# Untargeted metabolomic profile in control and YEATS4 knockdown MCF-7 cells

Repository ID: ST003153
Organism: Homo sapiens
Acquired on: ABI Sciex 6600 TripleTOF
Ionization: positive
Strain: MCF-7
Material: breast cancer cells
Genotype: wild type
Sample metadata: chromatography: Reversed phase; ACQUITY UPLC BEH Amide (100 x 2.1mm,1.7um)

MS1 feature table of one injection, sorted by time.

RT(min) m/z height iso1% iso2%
6.64 231.106 8.2e4 8 -
6.64 227.122 4.1e4 9 -
6.64 333.191 2.2e4 15 -
6.65 213.131 2.0e4 11 -
6.65 262.161 1.5e4 11 -
6.70 229.128 3.5e5 9 -
6.70 1031.499 2.2e4 42 13
6.72 473.140 6.5e4 16 3
6.72 231.106 4.4e4 11 -
6.74 565.162 7.6e4 26 13
6.74 426.065 6.9e4 16 5
6.74 370.066 1.5e4 - -
6.75 348.086 2.6e6 9 1
6.75 136.066 8.0e4 7 -
6.75 430.246 1.6e4 - -
6.76 276.128 1.7e4 16 -
6.77 955.194 4.6e4 30 12
6.77 630.096 4.5e4 21 7
6.77 363.203 1.6e4 20 -
6.78 608.115 8.2e5 16 4
6.78 204.094 3.9e5 11 2
6.78 138.059 2.8e5 8 -
6.78 405.025 1.2e5 11 3
6.78 168.071 1.1e5 9 -
6.78 1012.137 5.9e4 30 9
6.78 422.053 5.6e4 13 -
6.78 809.044 4.2e4 15 8
6.78 625.140 3.4e4 22 -
6.78 96.047 2.5e4 - -
6.78 811.201 1.4e4 37 -
6.79 186.083 2.5e5 9 1
6.79 144.070 1.0e5 6 -
6.79 407.181 6.8e4 19 -
6.79 126.058 3.9e4 - -
6.82 98.987 2.9e4 - -
6.85 664.147 2.7e6 18 4
6.85 332.575 3.0e5 26 -
6.85 123.059 1.9e5 - -
6.85 542.091 1.3e5 16 -
6.85 524.079 7.4e4 18 5
6.85 173.026 1.7e4 - -
6.85 1011.225 1.5e4 38 20
6.86 428.054 5.1e4 11 4
6.86 686.126 3.5e4 27 -
6.86 232.092 2.0e4 - -
6.87 310.188 1.8e4 25 -
6.87 336.153 1.6e4 27 -
6.88 335.087 3.6e4 - -
6.91 405.213 3.3e4 - -
6.94 325.057 1.6e5 9 -
6.94 213.024 2.0e4 9 -
6.94 347.039 1.4e4 - -
6.94 559.128 1.4e4 19 -
6.95 212.051 1.2e5 - -
6.97 489.135 2.5e5 14 2
6.97 550.151 7.1e4 19 9
6.97 324.073 2.8e4 - -
6.97 615.181 2.2e4 24 -
6.97 112.053 1.6e4 - -
6.98 305.110 1.9e5 - -
6.98 148.066 1.8e5 - -
6.98 405.027 1.1e5 9 2
6.98 247.104 8.4e4 12 1
6.98 327.093 7.5e4 12 -
6.98 584.113 3.7e4 18 5
6.98 343.068 1.8e4 14 -
6.98 569.164 1.6e4 - -
6.99 422.053 3.3e4 - -
7.00 345.084 1.5e4 - -
7.01 568.162 7.0e4 - -
7.01 487.282 1.9e4 25 -
7.01 479.265 1.6e4 18 36
7.02 490.245 2.3e4 25 -
7.04 293.110 4.6e4 11 -
7.04 322.084 4.2e4 13 -
7.04 447.086 2.6e4 14 -
7.05 315.091 5.7e4 24 -
7.07 156.083 8.7e4 6 -
7.07 110.075 6.8e4 - -
7.11 223.084 8.1e4 7 4
7.11 356.091 4.5e4 12 -
7.11 284.065 2.5e4 10 3
7.13 304.174 2.8e4 14 -
7.15 444.049 1.8e4 12 -
7.21 261.047 2.0e4 - -
7.21 283.030 1.6e4 - -
7.22 234.097 7.0e4 11 -
7.22 170.064 2.7e4 7 2
7.23 277.114 6.1e4 9 -
7.23 324.073 5.7e4 - -
7.23 112.053 1.6e4 5 -
7.28 340.095 2.7e4 13 -
7.29 329.206 2.1e4 12 3
7.32 364.081 8.6e4 11 2
7.32 152.062 2.1e4 6 -
7.37 291.143 1.7e5 9 1
7.39 399.160 2.6e4 16 6
7.39 351.712 1.5e4 33 -
7.44 247.103 2.6e4 - -
7.44 335.078 1.4e4 12 -
7.48 612.155 9.1e4 - -
7.48 550.151 2.3e4 23 11
7.51 428.053 3.5e4 - -
7.54 263.063 2.3e4 - -
7.55 405.026 2.3e5 10 3
7.55 598.092 1.2e5 15 6
7.55 422.053 6.8e4 14 3
7.55 581.066 5.6e4 21 6
7.55 603.047 3.3e4 18 6
7.56 764.138 1.9e4 36 16
7.60 322.090 1.8e5 12 3
7.60 304.078 5.3e4 15 -
7.60 286.068 2.5e4 11 -
7.60 344.071 2.2e4 15 -
7.60 276.081 1.8e4 21 -
7.61 527.146 3.0e4 14 7
7.61 98.987 2.1e4 - -
7.64 367.154 8.1e5 11 2
7.64 166.068 1.5e4 - -
7.65 206.062 4.1e4 - -
7.65 550.226 1.6e4 - -
7.66 125.003 6.2e4 - -
7.66 584.158 2.4e4 - -
7.68 184.081 5.6e6 5 1
7.69 427.123 3.3e4 - -
7.70 424.118 1.0e5 17 7
7.72 86.099 3.0e4 - -
7.74 389.139 1.5e4 16 -
7.76 327.610 1.8e4 35 -
7.80 744.114 3.4e4 30 9
7.81 464.099 2.8e4 20 -
7.82 613.185 1.6e6 19 9
7.82 307.096 3.6e5 24 -
7.82 635.167 3.2e4 29 17
7.82 484.136 2.9e4 21 15
7.82 796.259 1.9e4 34 21
7.82 130.053 1.7e4 - -
7.83 796.265 1.5e4 - -
7.85 203.158 3.4e4 - -
7.88 955.779 2.2e4 - -
7.88 955.656 2.2e4 - -
7.88 955.532 1.6e4 - -
7.88 955.407 1.5e4 95 -
7.90 234.096 4.3e4 16 -
7.90 611.339 2.1e4 86 -
7.91 1152.456 2.0e4 48 27
7.94 637.844 2.0e4 53 -
7.95 888.828 7.4e4 47 -
7.95 889.494 6.3e4 - -
7.95 890.160 1.8e4 - -
7.95 667.374 1.6e4 - -
8.00 375.238 8.8e4 19 -
8.00 971.672 3.3e4 - -
8.00 971.544 2.9e4 - -
8.00 437.278 2.8e4 43 -
8.00 971.792 2.0e4 - -
8.00 863.818 1.9e4 - -
8.00 971.420 1.8e4 95 -
8.04 948.257 6.3e4 64 -
8.04 948.003 3.1e4 186 -
8.07 262.061 2.1e5 11 -
8.09 242.652 4.4e5 24 -
8.09 484.296 1.3e5 25 4
8.10 705.059 2.5e4 112 -
8.11 717.897 1.8e4 53 -
8.11 718.147 1.6e4 - -
8.15 480.797 2.0e4 46 -
8.20 709.823 4.4e4 7 -
8.20 828.126 4.2e4 6 -
8.20 828.459 2.9e4 4 -
8.20 621.469 2.2e4 - -
8.20 993.750 2.1e4 7 -
8.20 710.394 2.1e4 - -
8.20 621.219 1.8e4 59 -
8.20 993.351 1.6e4 49 -
8.20 621.595 1.6e4 - -
8.20 710.540 1.6e4 - -
8.20 827.794 1.5e4 75 -
8.21 709.967 4.9e4 - -
8.21 710.109 4.7e4 2 -
8.21 827.958 3.3e4 108 -
8.21 710.252 3.2e4 - -
8.21 621.346 2.0e4 - -
8.21 993.550 1.9e4 15 -
8.21 709.678 1.7e4 41 -
8.25 130.091 3.0e4 8 -
8.25 147.117 2.9e4 - -
8.26 84.083 1.8e4 7 -
8.35 189.166 4.3e4 12 1
8.40 399.161 3.4e4 - -
8.46 175.126 1.8e5 - -
8.51 246.192 1.4e5 9 1
8.52 161.134 2.0e4 6 -
8.52 144.107 1.8e4 - -
8.57 357.264 4.0e4 15 2
8.61 243.167 4.8e4 23 -
8.68 369.265 5.9e4 16 -
8.93 110.075 8.7e4 - -
8.99 156.082 1.2e5 - -
10.02 338.356 2.3e4 21 3
